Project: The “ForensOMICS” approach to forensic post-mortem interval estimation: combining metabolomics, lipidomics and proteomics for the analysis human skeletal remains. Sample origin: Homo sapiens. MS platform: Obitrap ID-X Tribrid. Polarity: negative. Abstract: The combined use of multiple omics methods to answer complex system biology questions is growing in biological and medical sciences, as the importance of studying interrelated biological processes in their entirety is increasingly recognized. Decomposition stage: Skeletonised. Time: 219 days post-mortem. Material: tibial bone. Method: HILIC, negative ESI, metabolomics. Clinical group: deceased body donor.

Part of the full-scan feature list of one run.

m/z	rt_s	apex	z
1051.717	303	4.8e4	1
745.500	304	1.0e5	-
602.480	304	6.6e4	-
682.535	304	6.1e4	-
662.839	304	3.8e4	-
903.548	304	3.1e4	1
789.572	305	8.0e4	-
1024.699	305	5.5e4	1
880.587	305	5.2e4	-
679.524	305	2.8e4	-
806.557	305	2.7e4	-
474.357	306	4.1e4	-
575.465	306	3.5e4	-
603.483	306	3.4e4	-
634.343	307	2.8e4	-
644.491	307	6.0e4	1
881.592	307	2.9e4	-
589.448	308	1.1e5	1
790.568	308	9.1e4	1
1168.686	308	3.1e4	1
628.495	308	1.5e5	1
705.549	308	5.5e4	1
822.602	308	4.4e4	-
863.539	308	3.7e4	-
1151.696	309	1.5e5	1
625.514	309	6.1e4	1
811.492	309	3.0e4	1
890.556	309	3.0e4	-
573.453	309	2.8e4	-
1171.987	309	2.8e4	-
797.703	309	2.7e4	-
1025.748	309	2.7e4	-
401.923	309	3.5e4	-
817.586	310	1.2e5	1
877.496	310	3.9e4	-
731.565	310	1.0e5	-
745.529	310	8.0e4	-
641.510	311	3.0e4	-
992.189	311	1.3e5	1
991.188	311	1.2e5	-
821.597	311	9.0e4	-
847.565	311	8.8e4	-
1127.685	311	7.6e4	-
796.568	311	7.6e4	-
946.199	311	6.7e4	1
945.198	311	5.6e4	-
895.557	311	5.1e4	1
1198.002	311	4.6e4	1
917.223	311	3.5e4	-
650.481	311	2.7e4	-
1118.654	312	8.5e4	1
889.554	312	6.4e4	-
732.568	312	5.9e4	-
916.224	312	3.4e4	-
634.464	312	2.7e4	-
1163.695	313	4.6e4	1
1080.667	313	3.4e4	-
556.878	314	2.9e4	-
639.529	314	9.6e4	1
1066.709	314	5.5e4	1
823.719	314	4.9e4	1
559.432	314	4.4e4	1
689.376	314	3.6e4	-
1064.729	314	2.9e4	-
679.489	315	4.4e4	1
1003.714	315	3.8e4	-
809.517	315	4.7e4	-
676.495	315	3.1e4	-
672.522	316	7.1e4	1
712.546	316	3.5e4	-
1035.703	316	3.4e4	1
495.301	317	2.9e4	-
1185.697	317	2.8e4	1
505.330	317	6.7e4	1
1159.755	317	6.7e4	1
595.376	317	3.9e4	1
787.519	317	3.1e4	-
459.325	318	9.9e4	1
1117.711	318	6.9e4	-
468.963	318	6.9e4	1
532.377	318	3.6e4	-
1159.681	318	3.1e4	1
683.501	318	2.7e4	-
793.558	318	1.4e5	-
917.564	318	1.1e5	1
1142.765	318	1.0e5	1
589.448	318	8.6e4	-
1089.660	318	8.5e4	1
1096.759	318	7.3e4	1
466.966	318	5.1e4	-
871.575	318	4.8e4	1
1045.691	318	4.8e4	1
658.506	318	4.5e4	-
482.315	318	3.2e4	-
937.805	318	3.0e4	-
453.429	318	2.8e4	-
561.453	318	2.8e4	-
1070.648	318	2.7e4	-
546.487	319	1.4e5	1
1107.683	319	1.0e5	-
